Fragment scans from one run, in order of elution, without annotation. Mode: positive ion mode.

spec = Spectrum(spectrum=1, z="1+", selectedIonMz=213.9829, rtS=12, mzs=[172.880, 196.036, 127.940, 171.995, 186.113, 187.041, 167.915, 171.076, 185.105, 195.136, 154.089, 197.013, 158.021, 112.024], intensities=[100, 42, 30, 18, 13, 9, 8, 8, 8, 8, 6, 6, 6, 5])

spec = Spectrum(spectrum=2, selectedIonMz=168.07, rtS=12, mzs=[125.951, 149.955, 123.973, 139.967, 137.987, 97.936, 126.988], intensities=[100, 37, 11, 9, 8, 5, 4])

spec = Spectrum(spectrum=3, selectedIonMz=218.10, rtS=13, mzs=[167.887, 176.885, 185.998, 200.049, 125.946, 138.023, 176.085, 190.134, 175.090, 174.052, 171.968, 200.987], intensities=[100, 69, 61, 48, 21, 17, 16, 15, 5, 5, 5, 4])

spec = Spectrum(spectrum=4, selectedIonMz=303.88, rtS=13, mzs=[262.791, 283.315, 292.095, 285.064, 280.689, 286.104, 218.797, 261.913], intensities=[100, 28, 17, 15, 15, 12, 6, 5])

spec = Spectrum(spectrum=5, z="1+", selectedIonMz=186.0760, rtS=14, mzs=[167.998, 125.940, 144.020, 137.965, 141.990, 126.913, 97.932, 140.068], intensities=[100, 33, 30, 12, 12, 8, 4, 4])

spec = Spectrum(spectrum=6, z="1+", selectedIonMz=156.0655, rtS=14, mzs=[113.973, 137.977, 109.954, 128.056, 95.932, 138.971, 114.856, 97.009], intensities=[100, 68, 30, 15, 9, 6, 6, 4])

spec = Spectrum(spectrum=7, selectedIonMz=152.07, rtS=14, mzs=[109.878, 82.902, 133.842, 123.985, 110.993, 134.967, 124.938], intensities=[100, 43, 24, 19, 19, 10, 8])

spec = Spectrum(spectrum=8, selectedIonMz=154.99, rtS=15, mzs=[136.965, 154.987, 108.923, 126.931, 112.991, 94.916, 110.965, 138.021, 111.931, 95.951, 96.997, 125.052, 122.946, 73.085], intensities=[100, 43, 31, 30, 30, 20, 18, 16, 13, 8, 8, 7, 6, 6])

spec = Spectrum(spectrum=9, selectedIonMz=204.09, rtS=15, mzs=[185.996, 125.948, 167.973, 137.947, 175.991, 161.979, 144.083], intensities=[100, 61, 40, 12, 8, 6, 6])

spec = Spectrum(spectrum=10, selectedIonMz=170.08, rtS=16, mzs=[151.989, 127.953, 109.908, 110.987, 141.980, 125.969, 152.983, 123.904, 81.964], intensities=[100, 86, 25, 20, 8, 7, 6, 5, 4])

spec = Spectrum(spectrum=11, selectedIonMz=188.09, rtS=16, mzs=[169.953, 125.950, 141.960, 160.002, 146.931, 145.974, 128.034, 151.964, 143.964, 171.031, 83.964, 128.947, 161.042, 114.039], intensities=[100, 54, 22, 19, 19, 19, 15, 10, 9, 8, 7, 5, 5, 5])

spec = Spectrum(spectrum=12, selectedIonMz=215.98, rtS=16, mzs=[174.888, 198.001, 188.004, 173.941, 197.025, 156.040, 199.038, 169.925, 187.080, 173.076, 183.963, 185.898, 159.020, 168.887], intensities=[100, 44, 27, 19, 14, 13, 11, 10, 9, 9, 9, 7, 6, 5])

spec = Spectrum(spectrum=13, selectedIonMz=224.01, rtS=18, mzs=[182.907, 206.087, 204.982, 177.037, 178.116, 195.978, 181.984, 162.905, 195.105, 181.039, 165.023, 207.089, 180.064, 164.104], intensities=[100, 67, 42, 24, 22, 19, 17, 15, 15, 15, 14, 12, 12, 12])

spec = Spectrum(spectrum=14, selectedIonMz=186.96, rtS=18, mzs=[145.877, 169.081, 142.914, 167.976, 124.932, 114.886, 96.860, 125.985, 126.988, 145.015, 170.095, 144.024, 142.014, 141.105], intensities=[100, 92, 44, 37, 34, 29, 22, 21, 20, 19, 15, 14, 13, 12])

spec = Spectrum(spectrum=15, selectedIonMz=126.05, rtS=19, mzs=[83.885, 108.887, 97.922, 107.925, 98.917], intensities=[100, 11, 10, 10, 7])

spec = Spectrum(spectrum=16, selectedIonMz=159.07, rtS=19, mzs=[140.952, 113.040, 126.919, 101.948, 114.889, 98.878, 116.916, 117.896, 83.041, 103.133, 131.026, 137.995, 99.962, 141.995], intensities=[100, 31, 30, 24, 19, 18, 16, 13, 9, 9, 8, 5, 5, 5])

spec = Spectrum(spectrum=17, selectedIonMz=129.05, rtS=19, mzs=[110.908, 82.918, 86.922, 100.937, 96.862, 112.040, 102.007, 87.978, 85.996, 69.018], intensities=[100, 48, 32, 14, 12, 11, 10, 6, 5, 5])

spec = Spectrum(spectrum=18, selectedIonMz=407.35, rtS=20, mzs=[389.066, 366.050, 361.383, 390.236, 327.295, 388.385, 365.347, 209.184, 352.740, 208.227, 332.947, 251.076, 360.654, 351.250], intensities=[100, 36, 31, 26, 23, 16, 14, 14, 13, 13, 11, 9, 9, 9])

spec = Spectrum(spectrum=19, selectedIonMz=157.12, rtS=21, mzs=[138.983, 110.956, 96.927, 129.026, 115.074, 124.918, 121.050, 113.876, 115.923, 139.934], intensities=[100, 12, 9, 8, 7, 7, 6, 6, 5, 5])

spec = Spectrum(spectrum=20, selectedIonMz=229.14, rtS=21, mzs=[210.968, 187.821, 146.837, 186.987, 128.957, 170.040, 212.015, 201.045, 183.039, 193.089, 168.908, 156.978, 184.879, 172.977], intensities=[100, 25, 21, 14, 13, 12, 11, 10, 9, 9, 8, 4, 4, 4])

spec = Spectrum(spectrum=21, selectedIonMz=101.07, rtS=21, mzs=[59.901, 82.913, 58.941, 54.939, 83.996, 73.878, 72.927, 57.971], intensities=[100, 97, 34, 10, 10, 9, 7, 5])

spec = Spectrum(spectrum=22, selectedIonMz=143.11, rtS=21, mzs=[124.975, 96.928, 110.931, 101.914, 114.967, 82.919, 100.880, 98.929], intensities=[100, 22, 17, 12, 9, 9, 9, 7])

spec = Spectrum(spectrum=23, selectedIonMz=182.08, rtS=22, mzs=[164.022, 139.999, 150.063, 154.024, 136.036, 138.006, 140.844, 164.955, 125.976, 122.021, 123.007, 136.937, 95.906, 112.066], intensities=[100, 86, 51, 47, 41, 29, 29, 25, 17, 16, 12, 10, 8, 7])

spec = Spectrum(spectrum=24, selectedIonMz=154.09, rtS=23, mzs=[111.933, 135.944, 125.968, 112.998, 109.935, 136.951, 111.020, 98.067, 122.036, 109.042, 126.963, 84.055, 107.910], intensities=[100, 54, 33, 11, 8, 8, 6, 5, 5, 5, 4, 4, 4])

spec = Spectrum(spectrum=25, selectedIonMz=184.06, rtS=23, mzs=[141.981, 165.994, 142.833, 123.941, 151.947, 167.040, 156.150, 125.008, 138.078, 139.872, 97.932], intensities=[100, 56, 29, 20, 15, 13, 10, 9, 8, 5, 5])

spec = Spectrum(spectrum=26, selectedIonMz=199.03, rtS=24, mzs=[181.062, 157.918, 163.078, 96.988, 83.079, 121.120, 107.049, 157.050, 81.048, 171.072, 93.034, 124.938, 111.115, 128.123], intensities=[100, 42, 28, 27, 20, 16, 14, 13, 12, 11, 11, 11, 11, 10])

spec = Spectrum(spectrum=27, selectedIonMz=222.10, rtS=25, mzs=[204.047, 147.959, 179.958, 193.892, 176.032, 129.962, 87.917, 178.082, 204.961, 178.932, 181.033, 162.990, 207.113, 194.992], intensities=[100, 51, 29, 27, 18, 16, 15, 14, 13, 13, 12, 9, 9, 8])

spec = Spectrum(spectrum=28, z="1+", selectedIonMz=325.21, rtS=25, mzs=[269.254, 268.090, 307.005, 283.921, 282.250, 304.819, 279.036], intensities=[100, 40, 26, 9, 6, 6, 5])

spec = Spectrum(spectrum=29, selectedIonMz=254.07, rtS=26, mzs=[236.042, 147.966, 235.195, 212.895, 180.026, 162.073, 237.017, 197.168, 212.158, 226.102, 227.188, 208.054, 101.861, 88.031], intensities=[100, 46, 36, 21, 20, 19, 19, 18, 15, 15, 14, 13, 13, 10])

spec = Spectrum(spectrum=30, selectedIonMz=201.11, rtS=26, mzs=[182.944, 159.868, 128.942, 172.998, 158.959, 110.924, 155.095, 165.085, 184.085, 113.875, 141.028, 168.969, 156.083], intensities=[100, 55, 43, 18, 14, 10, 8, 8, 6, 5, 5, 5, 4])

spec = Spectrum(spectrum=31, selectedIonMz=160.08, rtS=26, mzs=[141.981, 143.030, 114.075, 116.027, 97.889, 118.041, 132.125, 127.962, 99.982, 69.997, 112.001, 96.924, 124.070, 84.007], intensities=[100, 30, 28, 23, 18, 17, 16, 12, 10, 8, 7, 7, 7, 7])

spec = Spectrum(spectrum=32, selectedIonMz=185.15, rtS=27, mzs=[166.968, 149.104, 143.931, 140.872, 142.943, 156.988, 138.960, 124.986, 168.070, 152.901, 84.970], intensities=[100, 38, 17, 15, 12, 10, 9, 8, 7, 5, 5])

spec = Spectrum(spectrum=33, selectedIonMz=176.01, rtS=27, mzs=[147.976, 158.102, 133.879, 159.023, 134.868, 130.030, 108.917, 117.986, 139.952, 131.099, 133.060, 149.130, 156.943, 88.969], intensities=[100, 74, 63, 34, 31, 26, 15, 14, 12, 12, 11, 10, 10, 9])

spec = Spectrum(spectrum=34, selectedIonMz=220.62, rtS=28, mzs=[203.076, 202.070, 178.984, 192.044, 177.987, 177.034, 175.092, 193.053, 160.963, 176.124, 162.101, 160.132, 174.160, 138.070], intensities=[100, 63, 53, 42, 28, 28, 26, 26, 20, 14, 12, 11, 11, 10])

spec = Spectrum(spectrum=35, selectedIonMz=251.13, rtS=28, mzs=[233.031, 205.043, 191.075, 219.159, 208.960, 223.171, 206.088, 215.136, 209.830, 187.064, 195.062, 178.984, 139.162, 207.119], intensities=[100, 38, 24, 15, 15, 14, 13, 11, 10, 9, 9, 9, 8, 7])

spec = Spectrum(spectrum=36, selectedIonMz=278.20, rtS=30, mzs=[174.065, 236.035, 259.958, 261.153, 232.038, 218.040, 236.936, 250.082, 155.861, 222.014, 234.202], intensities=[100, 41, 33, 12, 10, 8, 7, 7, 6, 5, 5])

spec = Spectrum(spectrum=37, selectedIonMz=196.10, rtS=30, mzs=[177.936, 154.003, 154.830, 150.087, 140.000, 179.085, 151.032, 136.018, 164.041, 167.915, 137.035, 152.966, 152.114, 135.081], intensities=[100, 77, 71, 23, 21, 19, 15, 15, 14, 13, 10, 8, 7, 7])

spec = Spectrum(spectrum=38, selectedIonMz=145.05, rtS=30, mzs=[126.930, 98.872, 102.932, 96.942, 117.031, 114.912, 127.896, 101.919, 88.089, 68.943], intensities=[100, 38, 18, 8, 8, 5, 5, 5, 4, 4])

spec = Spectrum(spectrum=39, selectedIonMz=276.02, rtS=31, mzs=[258.116, 230.122, 234.057, 257.051, 234.740, 173.104, 215.770, 247.145, 248.223, 243.913, 259.060, 190.129, 200.160, 231.267], intensities=[100, 42, 29, 28, 19, 18, 13, 13, 12, 12, 11, 10, 9, 8])

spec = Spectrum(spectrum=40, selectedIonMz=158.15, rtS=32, mzs=[116.912, 101.964, 139.939, 106.973, 116.000, 141.133, 112.071, 98.024, 130.093, 126.053, 113.994, 88.067], intensities=[100, 81, 51, 35, 30, 18, 11, 10, 9, 7, 6, 5])

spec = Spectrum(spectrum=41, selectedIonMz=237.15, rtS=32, mzs=[219.041, 209.108, 176.990, 195.079, 190.994, 193.081, 178.032, 195.879, 200.957, 220.098, 180.908, 159.018, 194.148, 150.919], intensities=[100, 27, 20, 20, 15, 14, 13, 12, 10, 6, 6, 6, 6, 4])

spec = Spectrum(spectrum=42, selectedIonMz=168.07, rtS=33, mzs=[125.945, 149.952, 139.963, 123.965, 138.015, 97.961, 108.027], intensities=[100, 40, 9, 9, 9, 5, 4])

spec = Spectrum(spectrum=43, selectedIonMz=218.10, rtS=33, mzs=[167.917, 200.056, 186.039, 176.996, 125.926, 176.022, 190.009, 200.977, 137.988, 172.147, 158.973, 174.940, 174.118, 150.026], intensities=[100, 96, 61, 50, 30, 25, 21, 19, 17, 9, 8, 7, 7, 7])

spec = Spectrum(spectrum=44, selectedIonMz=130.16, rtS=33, mzs=[73.897, 87.886, 113.014, 111.910, 101.953, 83.893, 86.916, 84.978], intensities=[100, 47, 26, 24, 21, 18, 6, 5])

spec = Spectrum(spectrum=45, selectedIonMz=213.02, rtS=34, mzs=[194.959, 167.033, 170.922, 194.148, 185.060, 177.154, 170.045, 154.012, 152.968, 156.986, 180.917, 168.172, 196.234, 120.992], intensities=[100, 29, 17, 16, 15, 11, 9, 8, 8, 8, 7, 7, 6, 6])

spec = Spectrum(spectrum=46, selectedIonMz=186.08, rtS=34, mzs=[167.940, 143.980, 125.957, 137.989, 141.926, 126.941, 139.979, 158.020, 169.046], intensities=[100, 31, 24, 11, 10, 9, 7, 6, 4])

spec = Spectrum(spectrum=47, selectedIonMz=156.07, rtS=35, mzs=[113.959, 137.984, 109.967, 127.981, 95.930, 138.944, 114.932, 110.937], intensities=[100, 76, 33, 20, 10, 9, 5, 5])

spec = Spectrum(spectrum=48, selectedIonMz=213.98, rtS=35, mzs=[172.853, 196.108, 195.115, 127.959, 158.042, 186.113, 172.048, 153.882, 155.091, 185.104, 171.080, 139.923, 169.938, 184.065], intensities=[100, 81, 39, 39, 36, 20, 20, 17, 16, 14, 14, 12, 10, 10])

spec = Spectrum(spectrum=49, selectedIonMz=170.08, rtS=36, mzs=[151.968, 127.949, 141.928, 109.961, 110.899, 152.958, 138.050, 125.908, 124.030, 113.989], intensities=[100, 78, 20, 19, 14, 8, 6, 5, 4, 4])

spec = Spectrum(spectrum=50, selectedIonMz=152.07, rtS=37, mzs=[109.914, 134.044, 82.888, 124.046, 110.968, 135.002, 125.155, 109.044, 111.974, 130.907], intensities=[100, 31, 29, 27, 25, 11, 8, 6, 6, 4])

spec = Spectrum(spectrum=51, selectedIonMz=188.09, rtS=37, mzs=[169.987, 125.933, 146.094, 127.993, 141.959, 171.010, 143.877, 159.855, 147.000, 151.998, 86.032, 128.898, 143.109, 83.921], intensities=[100, 56, 31, 31, 26, 16, 11, 10, 9, 9, 6, 6, 6, 5])

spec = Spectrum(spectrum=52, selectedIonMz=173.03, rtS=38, mzs=[131.850, 155.021, 130.095, 140.926], intensities=[100, 18, 6, 5])

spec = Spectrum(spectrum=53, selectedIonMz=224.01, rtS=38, mzs=[182.891, 206.068, 205.027, 177.059, 163.003, 177.980, 130.052, 206.930, 196.157, 165.084, 195.035, 182.021, 164.008, 128.102], intensities=[100, 88, 65, 28, 28, 25, 25, 24, 23, 21, 18, 17, 15, 14])

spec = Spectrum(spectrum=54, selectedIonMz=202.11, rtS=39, mzs=[184.064, 174.088, 170.149, 141.994, 125.913, 159.880, 161.022, 185.073, 142.985, 156.099, 139.997, 159.036, 111.022, 130.070], intensities=[100, 45, 28, 27, 20, 19, 18, 17, 16, 15, 12, 11, 8, 8])

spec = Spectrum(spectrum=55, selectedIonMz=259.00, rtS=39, mzs=[241.040, 217.917, 216.985, 240.109, 231.118, 213.189, 199.105, 214.186, 223.189, 216.087, 229.007, 203.233, 212.160, 202.043], intensities=[100, 89, 58, 48, 36, 28, 24, 18, 16, 15, 13, 13, 12, 12])

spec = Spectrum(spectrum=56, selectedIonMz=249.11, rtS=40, mzs=[230.993, 207.015, 203.115, 221.056, 189.097, 232.020, 193.172, 139.122, 173.162, 206.115, 207.844, 169.219, 213.076, 222.279], intensities=[100, 22, 18, 18, 16, 13, 8, 7, 7, 5, 5, 5, 5, 5])

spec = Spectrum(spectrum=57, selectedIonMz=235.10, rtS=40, mzs=[217.006, 179.101, 192.970, 189.104, 207.033, 175.131, 218.035, 153.019, 189.970, 193.883, 199.081, 192.125, 174.163, 177.012], intensities=[100, 64, 34, 29, 23, 16, 12, 8, 7, 7, 7, 6, 5, 5])

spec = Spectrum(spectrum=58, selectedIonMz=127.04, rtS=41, mzs=[108.900, 98.963, 84.909, 109.876, 85.933, 82.946, 99.873, 70.961], intensities=[100, 11, 9, 7, 6, 6, 5, 4])

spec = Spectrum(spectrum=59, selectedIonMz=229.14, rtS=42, mzs=[210.964, 128.939, 146.883, 188.047, 200.945, 186.924, 169.015, 183.056, 193.149, 170.031, 197.062], intensities=[100, 20, 20, 17, 14, 11, 9, 9, 7, 6, 4])

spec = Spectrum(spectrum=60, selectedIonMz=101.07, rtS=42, mzs=[82.916, 73.988, 58.890, 83.913], intensities=[100, 31, 27, 18])

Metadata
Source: Ircinia campana
MS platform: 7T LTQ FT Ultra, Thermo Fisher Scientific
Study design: Dissolved organic matter in reef seawater was profiled to test how sponge metabolism changes its composition. Seawater entering (inhalant) and exiting (exhalent) two Caribbean sponge species was compared with off reef seawater.
Material: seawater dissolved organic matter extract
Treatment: exhalent seawater
Setting: near-shore hard bottom reef
Method: reverse phase LC, positive ESI, FT-ICR
Title: MetaboLights MTBLS281 - GNPS Sponge exhalent seawater contains a unique chemical profile of dissolved organic matter
Keywords: Coral reef sea water
